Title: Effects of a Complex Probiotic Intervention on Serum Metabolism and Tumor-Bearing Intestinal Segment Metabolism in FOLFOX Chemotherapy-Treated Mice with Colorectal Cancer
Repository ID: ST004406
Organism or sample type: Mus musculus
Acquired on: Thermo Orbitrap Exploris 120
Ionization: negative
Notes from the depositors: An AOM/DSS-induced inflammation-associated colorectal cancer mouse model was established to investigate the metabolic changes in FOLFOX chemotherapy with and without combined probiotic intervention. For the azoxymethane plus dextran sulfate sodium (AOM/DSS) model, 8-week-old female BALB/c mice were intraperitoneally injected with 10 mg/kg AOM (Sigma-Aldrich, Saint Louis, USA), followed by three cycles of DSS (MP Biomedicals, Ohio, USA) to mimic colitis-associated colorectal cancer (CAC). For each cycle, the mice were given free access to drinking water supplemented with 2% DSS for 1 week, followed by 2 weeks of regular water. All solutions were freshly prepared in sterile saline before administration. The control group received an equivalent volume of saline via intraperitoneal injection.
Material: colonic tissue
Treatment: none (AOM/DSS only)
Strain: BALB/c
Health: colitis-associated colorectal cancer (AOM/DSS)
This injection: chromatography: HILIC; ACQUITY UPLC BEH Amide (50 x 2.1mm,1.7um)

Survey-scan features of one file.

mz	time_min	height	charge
173.008	3.35	1.1e6	-
281.107	3.35	1.0e6	-
286.032	3.35	9.1e5	-
172.957	3.35	8.8e5	-
179.055	3.35	8.8e5	-
292.066	3.35	8.0e5	-
180.990	3.35	7.6e5	-
231.026	3.35	7.6e5	-
331.042	3.35	6.8e5	-
171.077	3.35	6.8e5	-
147.029	3.35	6.7e5	-
99.008	3.35	6.7e5	-
190.035	3.35	5.8e5	-
266.087	3.35	5.1e5	-
158.043	3.35	4.9e5	-
142.996	3.35	4.4e5	-
182.031	3.35	3.8e5	-
675.478	3.35	3.8e5	-
233.029	3.35	3.3e5	-
274.039	3.35	3.2e5	-
551.484	3.35	2.9e5	-
94.980	3.35	2.8e5	-
112.988	3.35	2.8e5	-
504.016	3.35	2.8e5	-
111.008	3.35	2.4e5	-
102.019	3.35	2.3e5	-
199.001	3.35	1.9e5	-
191.019	3.37	1.4e6	-
216.098	3.37	1.3e6	-
165.040	3.37	1.2e6	-
75.008	3.37	8.5e5	-
155.020	3.37	7.1e5	-
587.473	3.37	2.3e5	-
386.040	3.37	2.3e5	-
468.043	3.37	2.2e5	-
304.038	3.37	2.1e5	-
251.096	3.37	2.1e5	-
137.024	3.37	2.1e5	-
657.494	3.37	1.9e5	-
222.035	3.37	1.8e5	-
575.492	3.37	1.7e5	-
131.034	3.38	2.1e6	-
639.954	3.38	5.0e5	-
802.951	3.38	2.4e5	-
868.923	3.38	2.2e5	-
131.046	3.39	1.1e6	-
146.082	3.39	4.1e5	-
302.121	3.39	3.1e5	-
511.040	3.39	1.9e5	-
220.118	3.40	1.3e6	-
347.032	3.40	4.1e5	-
429.036	3.40	3.8e5	-
201.087	3.40	3.4e5	-
546.472	3.40	1.7e5	-
516.950	3.41	6.8e5	-
173.081	3.41	3.6e5	-
569.932	3.41	3.4e5	-
692.936	3.41	2.5e5	-
528.930	3.41	2.5e5	-
589.928	3.41	2.3e5	-
581.912	3.41	1.8e5	-
328.983	3.42	2.1e6	1
246.980	3.42	2.0e6	1
532.981	3.42	1.3e6	-
450.978	3.42	1.3e6	1
614.984	3.42	1.0e6	-
598.953	3.42	1.0e6	1
368.975	3.42	1.0e6	1
680.956	3.42	9.3e5	-
286.973	3.42	5.9e5	-
434.947	3.42	4.3e5	-
704.917	3.42	4.1e5	-
204.970	3.42	4.0e5	-
259.129	3.42	4.0e5	-
524.965	3.42	4.0e5	-
638.945	3.42	3.8e5	-
610.933	3.42	3.7e5	-
411.989	3.42	3.7e5	1
622.914	3.42	3.7e5	-
786.920	3.42	3.6e5	-
618.949	3.42	3.4e5	-
352.944	3.42	3.0e5	-
577.947	3.42	2.8e5	2
720.949	3.42	2.7e5	-
536.946	3.42	2.7e5	-
630.930	3.42	2.3e5	-
556.942	3.42	2.1e5	-
540.911	3.42	2.0e5	-
663.915	3.42	1.9e5	-
173.093	3.42	1.7e5	-
121.029	3.43	9.5e5	-
565.967	3.43	5.1e5	-
227.066	3.43	3.9e5	-
658.972	3.43	2.1e5	-
671.932	3.43	2.0e5	-
239.076	3.44	7.5e5	-
545.970	3.44	5.7e5	-
179.055	3.44	5.5e5	-
202.083	3.44	5.0e5	-
557.951	3.44	4.7e5	2
504.969	3.44	4.0e5	-
225.098	3.44	3.7e5	-
241.093	3.44	3.6e5	-
651.935	3.44	3.0e5	2
242.051	3.44	2.5e5	-
249.996	3.44	2.0e5	-
378.103	3.44	1.9e5	-
156.027	3.45	1.6e6	-
232.093	3.45	7.4e5	-
101.980	3.45	3.9e5	-
320.033	3.45	3.2e5	-
238.030	3.45	2.8e5	-
402.036	3.45	2.6e5	-
302.072	3.45	2.2e5	-
309.039	3.45	1.9e5	-
114.017	3.45	1.9e5	-
123.902	3.46	4.2e5	-
521.100	3.46	2.8e5	-
116.928	3.46	2.3e5	-
483.964	3.46	2.1e5	-
243.123	3.48	1.7e6	1
161.056	3.48	7.3e5	-
672.968	3.48	2.7e5	-
548.955	3.48	2.3e5	-
630.958	3.48	2.1e5	-
194.905	3.48	2.1e5	-
466.952	3.48	2.0e5	-
125.900	3.48	1.9e5	-
246.034	3.48	1.7e5	-
344.957	3.49	3.1e5	-
389.999	3.49	2.0e5	-
524.994	3.49	1.8e5	-
105.037	3.50	8.6e5	-
218.077	3.50	7.5e5	-
426.960	3.50	3.7e5	-
248.998	3.50	3.2e5	-
164.038	3.50	3.0e5	-
166.996	3.50	2.0e5	-
242.114	3.50	1.9e5	-
331.001	3.50	1.8e5	-
254.014	3.51	9.6e5	-
202.071	3.51	3.7e5	-
236.004	3.51	3.6e5	-
204.033	3.51	3.2e5	-
262.954	3.51	2.8e5	-
175.024	3.51	2.0e5	-
445.130	3.52	1.6e6	1
390.100	3.52	1.1e6	1
472.104	3.52	4.6e5	-
273.119	3.52	3.5e5	-
554.107	3.52	2.0e5	-
220.082	3.52	1.7e5	-
473.072	3.53	1.2e6	1
413.052	3.53	8.9e5	1
495.054	3.53	5.8e5	-
555.075	3.53	4.7e5	-
558.151	3.53	3.2e5	-
579.037	3.53	3.2e5	-
497.034	3.53	2.7e5	-
577.057	3.53	2.6e5	-
429.025	3.53	2.2e5	-
637.078	3.53	2.0e5	-
665.084	3.53	1.8e5	-
228.098	3.53	1.7e5	-
167.043	3.54	2.3e6	-
395.114	3.54	2.1e6	1
249.046	3.54	2.0e6	1
127.051	3.54	1.8e6	1
391.070	3.54	1.7e6	1
309.067	3.54	1.7e6	1
477.117	3.54	1.5e6	1
481.162	3.54	1.3e6	-
331.049	3.54	9.9e5	1
563.165	3.54	9.8e5	-
528.203	3.54	9.1e5	1
559.120	3.54	8.7e5	1
335.094	3.54	7.8e5	-
417.096	3.54	7.2e5	-
202.083	3.54	6.4e5	-
645.168	3.54	6.2e5	-
476.148	3.54	6.0e5	-
499.099	3.54	5.7e5	-
291.130	3.54	5.6e5	-
146.059	3.54	3.7e5	-
581.102	3.54	3.6e5	-
319.077	3.54	3.6e5	-
585.147	3.54	3.3e5	-
289.038	3.54	3.0e5	-
727.171	3.54	2.9e5	-
286.101	3.54	2.8e5	-
329.086	3.54	2.8e5	-
503.144	3.54	2.7e5	-
265.020	3.54	2.4e5	-
371.041	3.54	2.3e5	-
337.088	3.54	2.2e5	-
493.091	3.54	2.1e5	-
229.043	3.54	2.0e5	-
433.070	3.54	1.9e5	-
347.022	3.54	1.9e5	-
439.079	3.54	1.8e5	-
